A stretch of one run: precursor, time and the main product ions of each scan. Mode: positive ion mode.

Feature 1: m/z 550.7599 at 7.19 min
264.272 45
491.051 9
532.493 27
534.524 100

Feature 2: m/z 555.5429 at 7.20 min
264.267 15
265.271 31
266.275 25
267.279 10
283.282 4
284.284 4
285.286 3
519.524 7
535.527 8
537.534 100
555.544 20

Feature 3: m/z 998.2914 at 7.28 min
221.084 1
223.061 1
266.998 2
281.050 5
297.080 1
299.062 1
341.017 5
355.069 19
359.027 1
371.100 19
415.036 1
429.088 14
445.119 14
503.106 7
519.137 2
741.194 1
963.248 10
998.289 100

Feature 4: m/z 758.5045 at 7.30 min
161.964 1
179.980 3
253.248 1
296.292 1
327.289 1
432.214 2
445.205 2
463.213 1
488.237 1
506.253 1
579.531 13
617.484 1
635.492 1
715.461 11
758.506 100

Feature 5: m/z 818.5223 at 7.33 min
445.202 5
463.211 2
488.245 4
506.254 2
715.459 16
758.499 100
776.510 9
818.521 30

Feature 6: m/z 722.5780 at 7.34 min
579.533 10
580.536 14
581.540 100

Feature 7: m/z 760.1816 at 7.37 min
184.073 7
355.072 4
445.200 8
492.344 26
579.533 100
601.519 5
603.898 8
625.422 7
628.268 18
671.310 19
699.487 4
715.459 12
716.473 4
717.466 10
717.510 5
739.028 12
742.533 4
758.500 15

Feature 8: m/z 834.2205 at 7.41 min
207.031 1
223.063 4
266.998 3
281.050 6
285.010 1
297.082 3
299.061 2
341.017 5
355.069 26
359.029 1
371.101 28
429.088 9
445.120 10
447.097 2
503.108 1
774.475 1
784.578 1
834.220 100

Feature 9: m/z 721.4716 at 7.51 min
451.218 4
579.533 8
580.537 100
721.474 55

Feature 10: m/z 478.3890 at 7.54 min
88.113 100
478.388 58

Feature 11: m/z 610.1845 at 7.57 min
73.048 1
147.065 1
221.083 10
239.094 1
266.998 8
281.050 10
285.009 2
299.060 2
326.965 2
355.069 54
371.100 2
400.983 5
415.036 4
489.054 2
577.124 2
610.183 100

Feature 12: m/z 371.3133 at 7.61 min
73.048 11
111.042 2
129.053 6
147.064 3
149.050 2
248.986 3
250.965 11
265.018 4
266.998 69
268.981 9
281.053 11
285.008 20
299.062 2
339.035 4
355.069 100
356.072 4

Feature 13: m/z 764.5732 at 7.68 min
102.128 22
184.073 51
185.076 15
186.077 6
579.534 100
663.452 8

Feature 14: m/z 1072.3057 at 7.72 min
221.084 1
266.997 1
281.052 5
295.104 1
297.081 1
299.057 2
341.022 5
355.069 18
371.101 18
429.088 10
445.120 12
503.109 5
519.137 3
577.124 1
784.579 2
815.203 1
1037.273 9
1072.308 100

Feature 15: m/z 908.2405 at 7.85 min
223.063 2
266.998 2
281.050 4
297.081 2
299.063 1
341.016 4
353.942 1
355.068 20
359.027 2
371.099 20
429.086 10
445.119 14
503.106 2
519.134 2
521.115 2
792.532 1
905.319 1
908.238 100

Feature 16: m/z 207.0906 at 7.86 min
57.036 3
106.068 7
124.937 60
126.103 8
150.024 17
151.031 26
164.951 9
165.964 100
183.977 8
193.961 9

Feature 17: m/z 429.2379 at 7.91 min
88.114 2
102.126 1
128.953 2
147.062 1
165.089 5
185.119 1
221.140 1
295.203 2
309.284 2
310.283 11
326.912 2
341.016 9
371.169 2
375.879 1
378.769 1
429.241 100

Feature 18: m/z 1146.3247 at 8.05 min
221.083 2
266.999 1
281.050 3
297.083 1
341.017 4
355.069 16
359.026 1
371.100 17
415.035 1
429.089 14
445.119 14
503.107 4
519.138 2
577.130 2
873.197 1
889.229 1
1111.295 11
1146.329 100

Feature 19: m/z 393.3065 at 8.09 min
57.073 2
71.087 3
71.090 3
113.132 3
121.025 5
149.022 100
150.025 86
151.027 40
167.033 8
168.036 14
169.034 7
262.152 6
280.162 7
281.164 8
375.350 3

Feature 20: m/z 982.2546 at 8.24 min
223.062 1
266.998 2
281.051 4
285.009 1
297.082 2
299.061 2
341.017 4
355.069 18
359.027 1
371.100 22
415.035 1
429.088 9
445.119 15
503.108 2
519.137 3
593.153 1
595.136 1
982.258 100

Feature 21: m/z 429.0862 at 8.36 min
73.047 9
88.112 6
147.065 8
149.043 7
165.089 4
296.294 9
310.279 5
324.985 7
341.017 38
341.041 6
359.029 17
368.862 3
369.122 5
369.182 3
369.231 3
371.248 5
411.942 5
429.089 100

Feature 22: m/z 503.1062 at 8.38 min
104.993 4
147.063 15
149.043 3
256.958 10
274.973 8
281.051 58
323.223 9
332.920 2
332.935 2
338.968 30
344.979 5
415.039 26
420.963 6
420.972 18
424.824 13
442.911 13
443.064 3
503.106 100

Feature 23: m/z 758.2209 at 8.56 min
147.065 2
149.044 1
207.031 1
221.083 5
266.998 1
281.051 18
295.103 1
299.061 4
326.965 1
341.018 8
355.070 7
359.029 2
415.037 7
429.089 11
503.107 16
741.194 1
755.778 1
758.223 100

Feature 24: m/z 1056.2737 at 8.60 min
223.062 1
266.998 1
281.050 3
297.081 1
299.061 1
341.017 4
355.069 15
359.027 1
371.101 20
415.037 1
429.088 9
445.119 12
503.106 2
519.138 3
1056.277 100

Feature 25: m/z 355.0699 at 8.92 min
73.048 11
91.053 3
165.069 3
166.074 5
229.038 3
234.900 9
243.063 4
250.966 13
252.916 9
266.998 38
268.976 5
285.009 12
294.860 3
294.920 4
294.946 8
295.191 3
338.337 3
355.070 100

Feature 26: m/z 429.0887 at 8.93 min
73.047 5
88.114 5
147.065 11
149.044 4
174.985 4
199.093 4
243.932 4
296.290 4
310.284 10
314.850 4
324.985 15
341.017 49
359.025 23
369.124 12
369.207 5
371.165 14
411.315 4
429.088 100

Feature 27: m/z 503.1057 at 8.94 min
73.046 4
147.064 16
165.088 5
281.050 44
299.062 24
323.224 4
326.962 2
338.968 21
341.018 4
360.203 9
415.035 5
415.056 2
420.966 7
424.846 7
443.092 10
460.916 3
486.342 3
503.106 100

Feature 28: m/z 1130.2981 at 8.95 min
223.059 1
266.998 1
281.048 2
285.010 1
297.079 1
299.061 1
341.015 3
355.068 11
359.028 1
371.100 17
415.033 1
429.086 8
445.118 11
447.095 1
503.107 2
519.137 3
1130.295 100

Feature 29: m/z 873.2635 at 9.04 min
59.062 5
759.643 1
759.689 1
795.749 1
812.980 1
813.165 1
813.324 1
813.431 6
813.499 1
813.572 2
813.649 1
813.730 1
837.424 1
837.626 1
855.631 1
864.721 1
870.472 1
873.269 100

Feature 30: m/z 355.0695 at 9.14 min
73.047 6
91.055 2
165.071 3
216.890 3
227.162 2
234.901 10
234.945 2
250.965 9
252.905 2
265.063 2
266.999 33
268.979 7
285.009 4
294.859 2
294.923 4
295.189 6
295.226 2
355.068 100

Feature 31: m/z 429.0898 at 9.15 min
73.047 7
147.064 14
149.044 4
225.049 4
308.958 7
309.202 3
310.280 5
324.987 10
326.833 3
326.964 3
332.871 6
341.017 65
359.027 13
368.928 4
368.979 4
371.154 5
375.880 3
429.086 100

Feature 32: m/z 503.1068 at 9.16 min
57.074 3
67.052 3
73.047 3
149.044 8
221.082 13
265.016 3
281.050 72
299.055 15
326.963 3
338.968 8
341.016 4
382.885 4
415.033 15
420.964 13
442.817 2
443.266 15
445.073 8
503.103 100

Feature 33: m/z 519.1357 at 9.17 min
73.048 3
147.064 12
149.043 9
207.035 5
221.084 10
225.037 3
265.016 5
281.050 100
299.062 25
325.929 4
326.965 24
341.020 10
344.977 8
415.036 34
422.802 3
435.332 3
503.106 48
519.138 76

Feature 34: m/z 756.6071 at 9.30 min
337.241 17
355.253 6
397.291 2
416.309 2
636.538 1
696.586 36
714.591 1
756.607 100

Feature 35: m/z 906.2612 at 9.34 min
207.031 1
221.083 4
266.999 1
281.050 4
295.103 2
299.061 1
341.018 5
355.070 16
359.028 1
369.121 1
400.984 1
415.036 1
429.088 22
503.107 2
577.126 1
651.145 1
889.232 2
906.260 100

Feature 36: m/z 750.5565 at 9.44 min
88.112 8
462.295 5
463.303 4
479.415 7
493.426 2
505.418 1
507.441 5
533.345 4
579.524 2
579.541 1
630.807 1
694.633 5
709.373 2
714.638 2
714.766 2
732.717 6
733.590 6
750.560 100

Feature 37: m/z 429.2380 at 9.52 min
73.048 6
147.064 8
149.045 4
165.088 3
207.030 3
225.042 4
281.051 4
309.279 2
310.279 7
324.985 7
326.830 2
341.017 44
359.026 17
368.981 4
369.120 5
371.167 2
371.241 4
429.239 100

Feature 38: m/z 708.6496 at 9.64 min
409.330 1
648.552 1
648.886 1
649.550 1
663.460 2
673.570 1
690.693 4
690.777 1
691.587 2
708.655 100

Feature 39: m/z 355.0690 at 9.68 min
73.047 3
73.052 3
88.113 1
121.030 2
149.023 15
152.062 2
234.903 9
234.917 3
250.970 3
252.921 1
266.999 28
268.980 8
285.009 9
294.923 6
295.098 3
295.195 2
339.053 1
355.069 100

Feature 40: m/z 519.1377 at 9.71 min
147.065 14
149.044 8
221.082 9
223.062 6
265.018 6
281.051 100
283.027 3
299.061 27
326.965 21
341.017 17
344.976 8
359.029 9
415.035 28
417.327 3
475.379 3
501.406 6
503.107 36
519.137 61

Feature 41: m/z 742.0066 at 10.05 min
576.844 1
577.852 30
601.516 1
659.931 13
706.676 1
723.714 1
742.010 100

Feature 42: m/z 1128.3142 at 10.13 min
207.031 1
221.084 3
239.094 1
281.051 3
295.103 2
299.061 1
341.018 2
355.070 11
359.029 1
369.121 1
415.037 1
429.090 12
503.108 4
577.128 1
651.147 1
1111.296 3
1128.321 100

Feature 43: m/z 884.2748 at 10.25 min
561.487 1
578.822 1
579.823 24
580.828 36
581.834 12
587.504 5
599.493 2
611.876 11
612.879 8
612.912 2
744.472 4
765.528 4
826.701 3
867.745 4
877.695 4
877.730 6
884.284 100

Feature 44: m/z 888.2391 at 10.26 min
581.843 3
583.839 4
743.456 10
828.431 4
828.456 4
828.666 7
888.236 100

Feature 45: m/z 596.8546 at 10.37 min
281.048 3
282.051 2
283.042 1
301.058 1
355.065 2
357.073 4
373.093 5
426.793 1
475.816 2
493.005 2
515.130 1
536.800 2
536.901 3
537.173 1
537.212 1
578.589 1
578.771 2
596.857 100

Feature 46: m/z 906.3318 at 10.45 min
341.014 1
355.068 2
369.126 1
429.088 2
601.819 1
602.819 1
603.823 1
604.835 1
605.835 1
606.830 1
610.867 1
612.883 3
613.888 2
617.888 4
618.891 1
624.508 1
879.734 1
906.326 100

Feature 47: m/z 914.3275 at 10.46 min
608.857 4
609.865 41
610.872 46
611.877 36
612.883 21
613.889 9
614.892 1
914.326 100

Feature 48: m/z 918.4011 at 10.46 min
611.879 4
612.886 25
613.891 100
614.897 28
915.381 2

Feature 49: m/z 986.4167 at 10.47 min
88.112 11
431.094 2
920.296 10
926.419 3
986.418 100

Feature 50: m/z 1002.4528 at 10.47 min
102.128 12
613.888 10
613.900 3
615.889 3
917.267 28
920.286 100
942.546 3
943.811 5
1002.444 61

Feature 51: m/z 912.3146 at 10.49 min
606.850 2
607.854 18
608.862 21
609.867 20
610.872 14
611.878 9
612.887 6
613.893 1
867.742 1
912.315 100

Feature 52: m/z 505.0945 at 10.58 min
147.064 10
149.044 4
281.052 22
282.053 4
283.048 11
299.059 6
301.056 4
326.966 4
341.021 10
359.032 4
384.955 12
400.983 100
418.995 14
429.088 8
445.119 12
463.217 7
489.054 41
505.088 69

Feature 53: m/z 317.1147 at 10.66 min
98.975 5
222.874 12
227.161 12
256.967 42
274.974 3
299.186 11
317.117 100

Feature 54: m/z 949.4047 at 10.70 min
611.881 1
612.884 18
613.891 10
614.886 1
643.936 2
644.942 37
645.947 19
646.938 1
646.965 1
907.774 5
946.391 2
949.401 100

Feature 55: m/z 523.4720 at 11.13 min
57.072 3
71.089 3
88.112 4
223.063 6
227.034 3
281.068 2
282.052 1
283.048 6
343.025 1
521.855 5
523.469 100

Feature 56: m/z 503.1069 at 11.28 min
147.065 10
149.044 5
221.082 13
239.094 2
265.020 3
281.050 76
299.061 20
323.226 4
326.965 11
338.969 4
341.018 7
355.068 3
385.183 3
415.036 18
420.966 13
443.141 6
486.345 2
503.106 100

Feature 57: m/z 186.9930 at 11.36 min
79.053 2
81.072 3
85.945 5
88.020 8
104.991 100
109.068 2
127.056 3
127.074 3
127.089 8
127.955 42
128.964 8
145.097 11
145.965 5
169.965 66
186.992 24

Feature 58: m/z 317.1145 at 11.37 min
80.951 3
88.110 2
98.978 4
197.052 1
199.135 1
214.954 2
231.972 1
238.874 1
256.932 2
256.962 15
256.995 2
257.110 2
258.245 2
274.973 4
292.981 1
317.114 100

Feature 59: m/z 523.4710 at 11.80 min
57.072 1
211.206 1
239.239 1
281.051 1
283.049 1
301.053 1
441.290 1
523.471 100

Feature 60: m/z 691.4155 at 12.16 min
301.140 36
413.265 100
691.416 35

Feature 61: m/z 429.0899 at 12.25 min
73.047 6
88.112 4
107.965 2
147.064 11
149.043 7
207.030 4
281.052 9
296.287 3
309.278 4
310.282 16
324.985 12
341.017 59
359.027 20
368.978 2
369.120 8
371.163 22
383.323 2
429.088 100

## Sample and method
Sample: method: QTOF positive mode; run type: standard; material: lipid standards
Title: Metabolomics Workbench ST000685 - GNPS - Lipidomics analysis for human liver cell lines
